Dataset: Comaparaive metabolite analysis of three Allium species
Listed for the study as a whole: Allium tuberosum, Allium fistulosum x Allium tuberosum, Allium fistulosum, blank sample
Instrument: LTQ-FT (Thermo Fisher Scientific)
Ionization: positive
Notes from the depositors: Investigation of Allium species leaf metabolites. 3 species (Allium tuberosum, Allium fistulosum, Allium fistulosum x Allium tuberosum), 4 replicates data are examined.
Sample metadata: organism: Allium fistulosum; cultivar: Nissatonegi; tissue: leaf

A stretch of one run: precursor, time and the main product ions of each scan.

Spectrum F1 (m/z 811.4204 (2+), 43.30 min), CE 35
# major (above 20% of base peak)
679.788, 680.546, 736.601
# minor (below 20%)
308.193, 456.188, 666.053, 666.905, 681.390, 722.421, 723.076, 727.644, 728.486, 737.560, 788.130, 789.109, 793.452, 794.363, 801.310, 802.122, 994.396, 1065.515, 1066.521, 1164.544, 1165.565, 1166.578, 1221.580, 1222.621

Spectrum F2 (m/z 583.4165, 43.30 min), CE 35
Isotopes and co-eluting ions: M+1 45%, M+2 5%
# major (above 20% of base peak)
491.334
# minor (below 20%)
207.225, 209.195, 221.198, 223.261, 275.305, 283.257, 364.367, 375.291, 377.222, 385.374, 399.324, 425.456, 438.438, 477.418, 509.411, 547.312, 565.435

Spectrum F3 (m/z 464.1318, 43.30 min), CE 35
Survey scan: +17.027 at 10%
# major (above 20% of base peak)
195.112, 208.059, 209.005, 210.267, 440.465, 446.248
# minor (below 20%)
196.063, 207.159, 211.258, 228.214, 229.790, 263.211, 277.306, 287.140, 296.304, 309.288, 324.142, 328.891, 352.330, 375.814, 388.465, 390.396, 400.216, 403.116, 404.878, 410.790, 417.213, 418.191, 428.312, 433.077, 435.214, 443.263, 445.189, 447.775, 449.091, 460.234

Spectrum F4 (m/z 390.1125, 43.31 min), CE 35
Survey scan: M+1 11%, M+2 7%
# major (above 20% of base peak)
164.178, 282.705, 308.093, 336.004, 347.095, 349.247, 372.459, 374.917, 375.937, 381.258, 384.291, 387.005
# minor (below 20%)
139.015, 140.077, 153.122, 165.012, 166.143, 179.041, 202.070, 231.089, 234.052, 261.110, 262.225, 303.332, 314.099, 317.197, 330.250, 331.079, 332.196, 333.230, 335.086, 340.956, 346.130, 352.952, 362.105, 373.989

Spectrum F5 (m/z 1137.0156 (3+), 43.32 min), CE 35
# major (above 20% of base peak)
1079.345, 1079.956, 1119.564, 1444.635, 1462.413
# minor (below 20%)
374.039, 469.143, 629.226, 638.885, 658.231, 755.657, 928.470, 935.820, 998.120, 1006.763, 1040.570, 1051.826, 1054.364, 1075.702, 1109.846, 1212.964, 1213.919, 1286.372, 1287.279, 1288.130, 1368.374, 1412.153, 1415.653, 1435.871, 1445.788, 1449.214, 1451.008, 1463.359, 1468.016, 1519.400, 1868.489

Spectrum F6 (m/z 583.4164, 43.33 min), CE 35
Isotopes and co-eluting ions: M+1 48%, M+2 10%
# major (above 20% of base peak)
491.403
# minor (below 20%)
203.234, 207.166, 221.178, 223.198, 247.231, 364.306, 377.340, 385.213, 399.364, 425.342, 477.265, 547.452, 565.516

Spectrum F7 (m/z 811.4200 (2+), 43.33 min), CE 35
# major (above 20% of base peak)
680.072, 736.591
# minor (below 20%)
308.210, 666.060, 666.972, 681.007, 722.634, 723.617, 728.213, 737.503, 788.105, 789.008, 793.190, 794.108, 801.779, 994.427, 995.468, 1065.490, 1066.468, 1164.564, 1165.580, 1166.522, 1221.508, 1222.583

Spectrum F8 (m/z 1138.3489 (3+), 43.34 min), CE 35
# major (above 20% of base peak)
820.247, 962.528, 986.085, 997.935, 1054.808, 1079.604, 1184.588, 1185.341, 1213.095, 1213.921, 1286.623, 1287.482, 1303.130, 1368.601, 1412.325, 1416.416, 1443.921, 1444.758, 1462.249, 1462.940, 1487.328
# minor (below 20%)
821.210, 870.316, 963.399, 998.678, 1040.996, 1055.724, 1110.754, 1111.655, 1119.721, 1302.198, 1369.417, 1411.538, 1415.419, 1445.485, 1519.103

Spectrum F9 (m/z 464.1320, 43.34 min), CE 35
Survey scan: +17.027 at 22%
# major (above 20% of base peak)
193.072, 195.085, 208.107, 209.033, 211.119, 445.258, 446.164, 449.171
# minor (below 20%)
165.020, 192.092, 196.142, 209.942, 212.977, 224.739, 251.790, 266.052, 282.280, 291.884, 307.214, 309.825, 317.280, 329.897, 360.875, 362.012, 365.428, 382.395, 401.347, 405.356, 418.440, 419.167, 421.410, 422.833, 427.218, 447.231, 454.298, 455.362

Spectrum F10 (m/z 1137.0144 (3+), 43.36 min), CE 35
# major (above 20% of base peak)
998.077, 1007.108, 1079.660, 1087.848, 1119.396, 1286.862, 1444.040, 1444.939, 1462.343, 1501.201, 1510.264
# minor (below 20%)
356.420, 470.057, 623.616, 820.073, 910.745, 912.717, 959.677, 1009.636, 1024.307, 1034.936, 1040.694, 1042.258, 1049.927, 1054.755, 1070.884, 1184.503, 1213.107, 1287.518, 1368.326, 1412.119, 1415.490, 1454.707, 1456.664, 1482.041, 1519.142

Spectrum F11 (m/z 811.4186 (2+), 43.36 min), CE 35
# major (above 20% of base peak)
680.123, 736.577
# minor (below 20%)
665.785, 666.510, 671.180, 681.055, 722.602, 723.480, 727.804, 737.472, 788.099, 788.887, 793.204, 794.111, 801.752, 994.449, 1065.524, 1066.528, 1164.562, 1165.589, 1166.603, 1221.589, 1222.610

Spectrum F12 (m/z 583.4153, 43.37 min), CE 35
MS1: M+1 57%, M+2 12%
# major (above 20% of base peak)
491.349
# minor (below 20%)
207.178, 209.192, 221.059, 265.142, 275.322, 285.165, 359.172, 364.259, 375.259, 377.291, 385.346, 399.343, 425.437, 477.405, 547.387, 565.342

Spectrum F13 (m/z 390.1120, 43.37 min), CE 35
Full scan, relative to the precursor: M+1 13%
# major (above 20% of base peak)
137.163, 164.142, 307.919, 375.131
# minor (below 20%)
116.942, 119.041, 138.040, 148.161, 149.168, 152.156, 153.051, 165.039, 169.969, 192.150, 234.258, 261.790, 263.100, 290.338, 308.937, 311.955, 317.130, 322.033, 327.273, 328.302, 330.883, 331.694, 333.248, 334.296, 336.301, 345.166, 347.301, 357.738, 359.244, 362.266, 370.045, 376.018

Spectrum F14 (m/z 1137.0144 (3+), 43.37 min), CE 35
# major (above 20% of base peak)
1079.745
# minor (below 20%)
592.159, 698.770, 706.305, 724.005, 736.078, 825.849, 879.751, 994.848, 1008.650, 1031.992, 1052.097, 1076.033, 1097.552, 1109.722, 1112.639, 1114.292, 1118.696, 1119.802

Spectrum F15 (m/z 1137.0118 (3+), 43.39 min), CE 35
# major (above 20% of base peak)
469.219, 963.584, 1055.706, 1079.710, 1119.532, 1212.908, 1287.022, 1368.460, 1443.957, 1444.605, 1445.285, 1462.622, 1501.169, 1510.003
# minor (below 20%)
803.181, 834.464, 869.298, 913.580, 967.333, 1023.809, 1024.734, 1041.406, 1065.579, 1090.321, 1091.545, 1111.242, 1117.480, 1121.995, 1134.273, 1213.752, 1323.453, 1382.219, 1397.408, 1412.271, 1463.608, 1995.508

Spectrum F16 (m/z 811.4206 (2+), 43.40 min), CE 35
# major (above 20% of base peak)
680.082, 736.577
# minor (below 20%)
308.250, 666.132, 681.007, 722.628, 723.418, 727.661, 737.547, 788.106, 789.114, 793.142, 793.855, 801.772, 994.465, 995.429, 1065.508, 1066.533, 1164.579, 1165.541, 1166.525, 1221.541, 1222.545

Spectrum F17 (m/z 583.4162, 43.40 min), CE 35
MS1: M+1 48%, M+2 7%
# major (above 20% of base peak)
491.313
# minor (below 20%)
203.196, 221.162, 235.121, 247.154, 283.249, 359.376, 364.304, 377.264, 385.396, 399.343, 425.295, 477.423, 547.384, 565.462

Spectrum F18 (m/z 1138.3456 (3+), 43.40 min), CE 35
# major (above 20% of base peak)
820.053, 821.178, 962.490, 963.181, 997.968, 998.897, 1054.156, 1054.988, 1184.949, 1212.931, 1213.616, 1286.796, 1287.436, 1368.139, 1368.948, 1412.106, 1416.375, 1443.987, 1444.961, 1462.663, 1463.492
# minor (below 20%)
469.121, 927.746, 985.382, 1055.942, 1079.614, 1110.997, 1119.495, 1214.316, 1302.272, 1303.316, 1304.229, 1413.066, 1415.297, 1487.555, 1519.215

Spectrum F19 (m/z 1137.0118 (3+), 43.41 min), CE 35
# major (above 20% of base peak)
1079.562, 1088.207
# minor (below 20%)
481.096, 543.964, 646.211, 748.372, 775.267, 863.299, 864.174, 891.495, 948.604, 958.394, 964.526, 994.683, 1012.639, 1031.778, 1051.550, 1080.196, 1089.781, 1090.553, 1091.752, 1093.649, 1106.038, 1109.798, 1119.984, 1248.296, 1915.483

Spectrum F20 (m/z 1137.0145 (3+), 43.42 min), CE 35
# major (above 20% of base peak)
1079.616, 1119.692
# minor (below 20%)
356.118, 413.315, 470.218, 536.664, 706.682, 780.488, 781.651, 795.549, 854.016, 858.252, 873.219, 884.132, 887.806, 902.578, 964.469, 966.760, 1009.152, 1010.687, 1023.548, 1024.906, 1025.697, 1031.635, 1032.939, 1065.404, 1069.190, 1080.556, 1091.685, 1120.370, 1213.733, 1367.647, 1444.533, 1462.562, 1463.169, 1974.397

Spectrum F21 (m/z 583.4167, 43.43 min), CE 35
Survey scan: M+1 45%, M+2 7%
# major (above 20% of base peak)
491.357
# minor (below 20%)
203.191, 207.107, 209.163, 221.206, 247.182, 349.239, 364.304, 375.341, 377.156, 385.386, 399.337, 425.321, 477.275, 565.376

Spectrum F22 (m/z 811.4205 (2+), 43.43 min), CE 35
# major (above 20% of base peak)
680.092, 736.602
# minor (below 20%)
308.325, 456.229, 666.126, 667.090, 681.031, 722.640, 723.546, 727.884, 737.524, 788.287, 793.228, 794.006, 801.787, 994.406, 995.529, 1065.446, 1066.476, 1164.592, 1165.540, 1166.592, 1221.570, 1222.649

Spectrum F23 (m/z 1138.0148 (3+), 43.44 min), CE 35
# major (above 20% of base peak)
819.923, 927.104, 962.205, 997.663, 998.458, 1007.201, 1040.705, 1054.353, 1055.061, 1079.450, 1111.192, 1119.602, 1185.047, 1212.629, 1213.482, 1214.284, 1286.513, 1287.208, 1302.292, 1303.619, 1368.152, 1368.824, 1412.287, 1444.129, 1444.773, 1445.388, 1462.210, 1462.811, 1463.492, 1518.756
# minor (below 20%)
1001.450, 1080.327, 1304.663, 1411.393, 1416.574, 1454.000

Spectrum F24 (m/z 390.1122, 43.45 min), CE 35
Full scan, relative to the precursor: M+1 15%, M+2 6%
# major (above 20% of base peak)
136.898, 308.063, 372.383, 375.016
# minor (below 20%)
135.106, 138.137, 164.167, 165.143, 177.075, 178.130, 207.186, 210.816, 223.044, 231.286, 251.096, 269.066, 277.080, 279.271, 297.138, 297.918, 317.305, 319.313, 320.315, 321.853, 330.337, 331.346, 335.653, 344.323, 346.871, 349.301, 353.419, 367.224, 371.259, 376.013, 380.845, 387.972

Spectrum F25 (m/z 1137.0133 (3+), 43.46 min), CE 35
# major (above 20% of base peak)
1079.577, 1119.589, 1286.095, 1444.529, 1462.736
# minor (below 20%)
357.347, 469.227, 958.668, 962.412, 967.681, 1000.592, 1006.985, 1023.658, 1034.818, 1040.900, 1054.516, 1109.880, 1110.769, 1111.457, 1123.419, 1213.128, 1213.837, 1282.204, 1286.846, 1303.511, 1379.070, 1445.222, 1448.023, 1453.917, 1462.110, 1501.340, 1510.434, 1557.600, 1561.209, 1810.166, 1883.633

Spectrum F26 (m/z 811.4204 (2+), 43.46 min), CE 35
# major (above 20% of base peak)
680.074, 736.582
# minor (below 20%)
308.250, 538.277, 665.910, 666.652, 681.001, 722.385, 723.051, 727.677, 728.434, 737.500, 788.111, 789.165, 793.319, 794.084, 801.883, 994.409, 995.508, 1065.496, 1066.586, 1164.562, 1165.563, 1166.717, 1221.574, 1222.529

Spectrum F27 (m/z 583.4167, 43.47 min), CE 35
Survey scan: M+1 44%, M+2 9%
# major (above 20% of base peak)
491.339
# minor (below 20%)
207.245, 209.048, 221.179, 223.259, 247.280, 364.252, 377.313, 385.365, 399.406, 425.311, 477.387, 564.848, 565.464

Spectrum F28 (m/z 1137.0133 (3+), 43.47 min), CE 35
# major (above 20% of base peak)
588.906, 979.613, 1079.330, 1079.950, 1107.637, 1109.644, 1119.446
# minor (below 20%)
451.376, 597.358, 629.660, 643.264, 835.886, 837.208, 863.143, 879.818, 895.763, 898.630, 915.749, 944.551, 961.995, 1010.488, 1023.602, 1038.701, 1051.568, 1075.614, 1120.215, 1224.052, 1286.678, 1444.357, 1463.413, 1815.812, 1929.314

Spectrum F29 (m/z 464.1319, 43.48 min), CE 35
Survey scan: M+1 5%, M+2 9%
# major (above 20% of base peak)
194.096, 195.095, 208.000, 209.139, 211.069, 445.831
# minor (below 20%)
177.073, 192.073, 192.963, 209.984, 230.014, 239.141, 267.332, 275.876, 288.184, 302.128, 314.273, 324.789, 333.275, 336.293, 338.260, 344.219, 365.445, 372.092, 389.023, 395.399, 405.486, 408.484, 412.710, 427.094, 432.172, 435.524, 437.437, 442.029, 448.812, 455.046

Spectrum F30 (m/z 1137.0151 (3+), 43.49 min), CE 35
# major (above 20% of base peak)
1007.104, 1040.800, 1054.453, 1079.695, 1119.641, 1213.378, 1285.820, 1444.527, 1462.488, 1518.606
# minor (below 20%)
469.228, 699.308, 740.690, 862.506, 964.415, 972.776, 1001.460, 1005.472, 1034.995, 1047.123, 1078.713, 1080.656, 1083.977, 1109.733, 1116.092, 1185.294, 1214.012, 1287.310, 1288.014, 1304.468, 1368.735, 1411.977, 1432.090, 1445.426, 1453.730, 1519.403

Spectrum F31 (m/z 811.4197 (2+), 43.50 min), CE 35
# major (above 20% of base peak)
679.864, 680.601, 736.300, 736.905, 737.545, 788.061, 1164.504
# minor (below 20%)
308.196, 456.229, 538.305, 609.334, 626.362, 666.076, 667.019, 671.633, 681.440, 722.337, 723.105, 727.689, 728.561, 780.284, 789.018, 793.142, 793.979, 801.372, 802.098, 994.457, 995.519, 1065.480, 1066.431, 1067.543, 1165.610, 1166.649, 1221.571, 1222.689, 1223.703

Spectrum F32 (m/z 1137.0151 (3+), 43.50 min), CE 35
# major (above 20% of base peak)
647.449, 877.493, 1079.732, 1119.785
# minor (below 20%)
334.437, 484.981, 619.248, 648.606, 655.319, 695.559, 698.403, 719.063, 830.351, 913.982, 948.365, 966.411, 988.873, 1006.683, 1008.693, 1023.724, 1031.676, 1051.566, 1067.650, 1078.392, 1108.478, 1109.650, 1118.642

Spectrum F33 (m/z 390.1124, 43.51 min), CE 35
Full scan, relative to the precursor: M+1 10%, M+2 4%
# major (above 20% of base peak)
165.073, 308.009, 361.313, 371.313, 372.243, 374.989, 376.156, 380.696, 381.914
# minor (below 20%)
118.993, 137.120, 163.970, 177.888, 241.005, 279.066, 283.317, 284.126, 301.887, 304.312, 307.345, 315.691, 317.356, 319.203, 328.310, 332.301, 333.143, 334.126, 347.969, 349.247, 352.314, 357.295, 362.107, 362.762, 366.900, 368.146, 373.166

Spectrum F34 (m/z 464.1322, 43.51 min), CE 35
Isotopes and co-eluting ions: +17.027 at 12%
# major (above 20% of base peak)
192.918, 194.119, 195.054, 208.217, 209.052, 210.031, 445.436, 446.446, 449.102
# minor (below 20%)
149.058, 196.119, 211.126, 212.032, 213.046, 225.878, 251.277, 279.173, 280.030, 284.870, 294.219, 307.171, 338.254, 360.007, 361.838, 366.332, 372.049, 373.163, 384.235, 402.164, 409.187, 418.252, 427.344, 431.365, 434.722, 447.726, 455.464

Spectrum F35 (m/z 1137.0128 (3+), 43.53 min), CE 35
# major (above 20% of base peak)
1008.637, 1079.683, 1109.626, 1119.725, 1510.061
# minor (below 20%)
531.604, 717.208, 812.321, 863.537, 870.029, 877.459, 894.352, 905.591, 963.833, 1006.607, 1031.856, 1051.491, 1065.529, 1068.054, 1090.654, 1091.602, 1287.257, 1368.835, 1412.210, 1444.928, 1445.698, 1451.107, 1453.075, 1461.803, 1462.935, 1466.370, 1501.255, 1569.338, 1689.900, 1773.874, 1942.522

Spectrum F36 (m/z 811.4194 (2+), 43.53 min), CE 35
# major (above 20% of base peak)
680.072, 736.565
# minor (below 20%)
456.180, 666.055, 666.891, 681.083, 722.631, 723.538, 727.472, 728.146, 737.535, 788.128, 789.116, 793.259, 794.135, 801.695, 994.527, 1065.426, 1066.498, 1164.592, 1165.591, 1166.656, 1221.623, 1222.607, 1223.661

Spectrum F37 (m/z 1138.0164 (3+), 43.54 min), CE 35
# major (above 20% of base peak)
1054.516, 1055.396, 1079.680, 1212.940, 1213.784, 1287.019, 1302.337, 1368.858, 1412.035, 1444.706, 1462.193, 1462.804
# minor (below 20%)
356.107, 470.177, 820.168, 869.772, 962.080, 962.706, 997.601, 998.329, 1078.502, 1080.627, 1110.882, 1119.598, 1184.489, 1185.414, 1303.418, 1304.461, 1368.088, 1416.246, 1445.668, 1453.687, 1463.466, 1486.313, 1487.608, 1501.346

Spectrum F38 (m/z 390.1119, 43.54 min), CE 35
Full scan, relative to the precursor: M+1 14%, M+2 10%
# major (above 20% of base peak)
137.119, 165.192, 251.063, 307.988, 371.378, 372.363, 375.021
# minor (below 20%)
119.017, 153.090, 164.158, 178.221, 208.259, 216.104, 223.245, 252.908, 299.998, 318.286, 319.210, 321.945, 331.206, 333.248, 334.161, 335.115, 341.966, 343.721, 347.202, 349.043, 353.188, 354.207, 358.275, 360.368, 363.854, 368.188, 376.089, 380.666, 381.293

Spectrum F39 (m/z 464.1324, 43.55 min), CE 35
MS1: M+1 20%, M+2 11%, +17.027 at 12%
# major (above 20% of base peak)
192.993, 194.185, 195.105, 208.090, 209.049, 210.014, 211.109, 288.123, 436.340, 445.331, 446.276, 448.262, 449.207, 461.287
# minor (below 20%)
177.902, 195.961, 206.982, 213.155, 227.128, 228.955, 289.171, 307.059, 325.232, 370.770, 375.318, 379.260, 390.163, 404.846, 418.036, 421.447, 422.816, 424.100, 429.346, 431.952, 443.425, 447.330

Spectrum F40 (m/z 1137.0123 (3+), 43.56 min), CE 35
# major (above 20% of base peak)
1079.304, 1079.982, 1119.644, 1444.510
# minor (below 20%)
477.319, 558.269, 619.424, 652.951, 654.482, 705.358, 715.695, 727.519, 731.016, 752.332, 781.549, 830.210, 851.411, 994.692, 1011.259, 1023.803, 1031.574, 1033.553, 1051.149, 1052.355, 1065.957, 1075.672, 1109.736, 1120.512, 1286.784, 1312.167, 1369.265, 1519.660, 1718.526, 1740.344
